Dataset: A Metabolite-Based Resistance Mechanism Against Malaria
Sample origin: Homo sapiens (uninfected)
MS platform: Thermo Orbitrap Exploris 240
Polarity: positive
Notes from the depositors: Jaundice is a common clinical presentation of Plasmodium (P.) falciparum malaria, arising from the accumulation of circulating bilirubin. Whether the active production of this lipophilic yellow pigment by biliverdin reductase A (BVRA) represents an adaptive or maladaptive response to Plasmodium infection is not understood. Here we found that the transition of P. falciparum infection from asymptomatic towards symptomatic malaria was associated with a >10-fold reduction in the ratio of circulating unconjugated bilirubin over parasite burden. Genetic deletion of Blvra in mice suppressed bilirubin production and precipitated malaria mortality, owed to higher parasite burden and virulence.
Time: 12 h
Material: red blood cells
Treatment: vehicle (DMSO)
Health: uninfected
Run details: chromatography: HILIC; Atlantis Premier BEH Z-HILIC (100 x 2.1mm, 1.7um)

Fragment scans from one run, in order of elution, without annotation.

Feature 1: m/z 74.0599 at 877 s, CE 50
46.0651 / 100
74.0603 / 9

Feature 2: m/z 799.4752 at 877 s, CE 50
423.6291 / 97
454.6667 / 100

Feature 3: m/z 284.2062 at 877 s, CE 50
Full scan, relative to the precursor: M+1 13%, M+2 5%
72.8040 / 74
80.2003 / 69
95.1011 / 67
103.8177 / 68
118.7517 / 67
127.9318 / 77
156.8131 / 71
228.4285 / 100

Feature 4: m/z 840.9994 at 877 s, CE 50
444.6045 / 100
620.8517 / 94

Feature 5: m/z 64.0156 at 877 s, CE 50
42.4787 / 96
51.1445 / 100

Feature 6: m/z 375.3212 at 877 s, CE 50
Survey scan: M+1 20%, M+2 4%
52.1698 / 99
82.9763 / 79
89.5826 / 100
97.0405 / 81
147.4038 / 76
329.6938 / 90

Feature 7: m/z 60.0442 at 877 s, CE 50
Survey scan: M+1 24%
42.0338 / 2
43.0178 / 36
60.0443 / 100

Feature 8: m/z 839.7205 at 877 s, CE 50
133.7718 / 100
205.1310 / 88
301.6783 / 89

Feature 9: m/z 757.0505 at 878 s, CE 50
83.0603 / 33
84.0807 / 87
86.0962 / 52
97.0916 / 32
110.0714 / 100
269.9840 / 29
567.7155 / 35

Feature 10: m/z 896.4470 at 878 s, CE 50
110.0710 / 100
120.0810 / 76
129.1024 / 55
193.2247 / 19

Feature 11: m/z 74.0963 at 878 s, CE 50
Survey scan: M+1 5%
46.0651 / 11
74.0964 / 100

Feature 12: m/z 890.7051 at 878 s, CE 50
561.6680 / 78
567.4989 / 82
767.4418 / 81
888.2673 / 100

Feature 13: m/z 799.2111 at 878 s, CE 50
968.5576 / 100
1883.2177 / 78
3736.9304 / 94

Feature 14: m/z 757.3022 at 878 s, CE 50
442.1448 / 100
519.8932 / 92

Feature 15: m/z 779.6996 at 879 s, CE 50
682.6520 / 100

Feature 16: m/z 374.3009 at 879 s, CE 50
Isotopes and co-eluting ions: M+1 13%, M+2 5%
64.7092 / 81
115.6624 / 100
147.6128 / 78
167.4348 / 84

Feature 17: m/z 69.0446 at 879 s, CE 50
43.5911 / 11
49.4421 / 13
60.0051 / 11
69.0447 / 100

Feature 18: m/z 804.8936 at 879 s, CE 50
110.0712 / 100
164.0269 / 72
444.9013 / 76
494.7995 / 78

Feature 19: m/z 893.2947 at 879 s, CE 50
961.6447 / 90
1000.1074 / 72
1451.7229 / 79
2549.1379 / 73
3101.9407 / 100

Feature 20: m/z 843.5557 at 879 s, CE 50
400.1526 / 100
760.9013 / 97
786.4440 / 83

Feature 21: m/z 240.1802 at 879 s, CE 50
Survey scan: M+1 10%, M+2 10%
67.8738 / 100
116.3510 / 98
117.1023 / 98

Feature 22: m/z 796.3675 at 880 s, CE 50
84.0808 / 51
110.0715 / 100
130.1126 / 33
141.0136 / 36
377.1732 / 30

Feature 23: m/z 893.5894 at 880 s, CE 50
508.4979 / 100

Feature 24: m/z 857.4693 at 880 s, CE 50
421.0069 / 72
529.2228 / 92
630.9271 / 100

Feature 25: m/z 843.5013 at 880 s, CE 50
451.6703 / 92
641.8683 / 95
646.9440 / 100

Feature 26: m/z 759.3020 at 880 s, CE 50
759.2991 / 100
1140.0989 / 78
1732.9888 / 73
1805.7383 / 75

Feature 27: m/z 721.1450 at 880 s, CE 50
89.5500 / 72
90.5255 / 78
92.4450 / 85
98.8479 / 86
110.0706 / 72
204.8188 / 79
228.4315 / 100

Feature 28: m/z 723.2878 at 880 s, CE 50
84.0806 / 71
110.0715 / 100
170.1970 / 47
434.0253 / 47

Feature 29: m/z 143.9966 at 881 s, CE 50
40.6526 / 32
72.0809 / 100

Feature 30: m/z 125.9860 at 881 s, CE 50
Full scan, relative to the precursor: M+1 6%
41.9914 / 34
50.0115 / 36
84.9599 / 69
108.0449 / 100

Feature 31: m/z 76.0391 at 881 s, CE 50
41.2135 / 49
45.5821 / 48
58.4962 / 51
76.0393 / 100

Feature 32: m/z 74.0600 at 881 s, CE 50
46.0651 / 100
74.0601 / 8

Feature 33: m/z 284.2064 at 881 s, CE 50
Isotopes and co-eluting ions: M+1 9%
62.5593 / 50
93.5892 / 62
97.0107 / 57
142.6947 / 53
178.1629 / 49
199.1243 / 48
228.4281 / 100

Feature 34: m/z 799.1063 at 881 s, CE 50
554.4333 / 100

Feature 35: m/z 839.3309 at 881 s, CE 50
94.0516 / 100
158.4040 / 90
164.5629 / 65
200.5821 / 63
426.4746 / 72

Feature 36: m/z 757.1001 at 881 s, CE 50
84.0807 / 67
86.0962 / 36
110.0714 / 100
120.0807 / 25

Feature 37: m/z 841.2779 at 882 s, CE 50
471.6862 / 83
654.3576 / 100

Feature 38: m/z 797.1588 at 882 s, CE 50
411.0733 / 67
416.7263 / 65
418.9385 / 65
440.8943 / 62
476.0017 / 75
482.4283 / 75
484.8807 / 74
504.7235 / 67
557.4771 / 69
568.4348 / 68
598.0661 / 100
621.0634 / 73
632.3151 / 71
642.5363 / 68
642.7380 / 87
645.9544 / 72
778.1725 / 70
789.4265 / 95

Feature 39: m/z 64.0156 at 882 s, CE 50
40.2049 / 85
43.8981 / 77
44.1516 / 80
45.6003 / 81
45.6459 / 79
45.8401 / 95
45.9883 / 86
46.0108 / 82
47.7752 / 93
51.5162 / 86
52.6552 / 77
53.0246 / 87
53.0850 / 91
54.1137 / 100
58.3008 / 84
59.5154 / 84
59.6027 / 91
62.1710 / 81

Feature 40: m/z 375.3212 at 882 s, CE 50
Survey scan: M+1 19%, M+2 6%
171.0996 / 86
220.1697 / 77
304.2765 / 71
325.9450 / 100

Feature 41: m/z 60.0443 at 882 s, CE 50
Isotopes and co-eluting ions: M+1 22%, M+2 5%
42.0339 / 1
43.0178 / 36
60.0444 / 100

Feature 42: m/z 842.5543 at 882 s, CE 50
91.0541 / 23
110.0714 / 100
120.0807 / 42
436.6724 / 18

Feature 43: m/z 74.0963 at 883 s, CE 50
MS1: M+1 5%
46.0651 / 11
74.0964 / 100

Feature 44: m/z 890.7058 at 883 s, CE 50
618.6240 / 100

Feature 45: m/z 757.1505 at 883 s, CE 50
488.9356 / 100

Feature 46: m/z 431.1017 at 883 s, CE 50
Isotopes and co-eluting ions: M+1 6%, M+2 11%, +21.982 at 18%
126.0345 / 53
130.0497 / 76
169.8247 / 46
177.0332 / 51
192.0939 / 48
201.2253 / 46
231.0431 / 100
285.1481 / 43
356.6808 / 48

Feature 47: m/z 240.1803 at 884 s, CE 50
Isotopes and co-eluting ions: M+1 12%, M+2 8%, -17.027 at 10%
55.6226 / 77
64.5084 / 81
72.4091 / 76
83.0515 / 86
87.3487 / 84
89.6471 / 86
198.2516 / 100

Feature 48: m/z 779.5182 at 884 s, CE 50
2344.3823 / 99
2793.2656 / 100

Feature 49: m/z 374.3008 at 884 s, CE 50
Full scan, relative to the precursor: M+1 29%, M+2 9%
55.4424 / 82
55.8604 / 78
57.5995 / 84
66.8774 / 97
94.0252 / 93
94.3004 / 77
139.5618 / 80
170.4491 / 100
193.4921 / 83
196.5720 / 88

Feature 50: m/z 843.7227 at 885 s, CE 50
512.2789 / 83
756.1567 / 100

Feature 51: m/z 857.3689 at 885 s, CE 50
751.6445 / 100

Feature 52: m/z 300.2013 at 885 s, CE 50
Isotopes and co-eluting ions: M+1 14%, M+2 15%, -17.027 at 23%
51.1259 / 72
93.5922 / 73
118.7630 / 90
228.4306 / 100
232.9819 / 88

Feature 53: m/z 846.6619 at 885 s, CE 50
110.0713 / 100
120.0809 / 26
519.6663 / 17
802.5480 / 19

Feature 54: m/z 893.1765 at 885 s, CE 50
956.8735 / 91
5228.7056 / 100

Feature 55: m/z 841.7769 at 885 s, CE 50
882.1285 / 79
3302.0308 / 100

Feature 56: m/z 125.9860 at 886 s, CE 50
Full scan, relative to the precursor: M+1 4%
81.0331 / 47
81.9738 / 47
84.9598 / 90
108.0447 / 100

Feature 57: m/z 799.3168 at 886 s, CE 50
487.4725 / 81
654.3572 / 79
792.7892 / 100

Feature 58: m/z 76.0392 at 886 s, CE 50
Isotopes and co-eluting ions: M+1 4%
69.3788 / 42
76.0395 / 100

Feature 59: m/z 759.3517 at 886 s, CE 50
574.4297 / 100

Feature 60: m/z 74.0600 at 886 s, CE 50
46.0650 / 100
74.0599 / 7
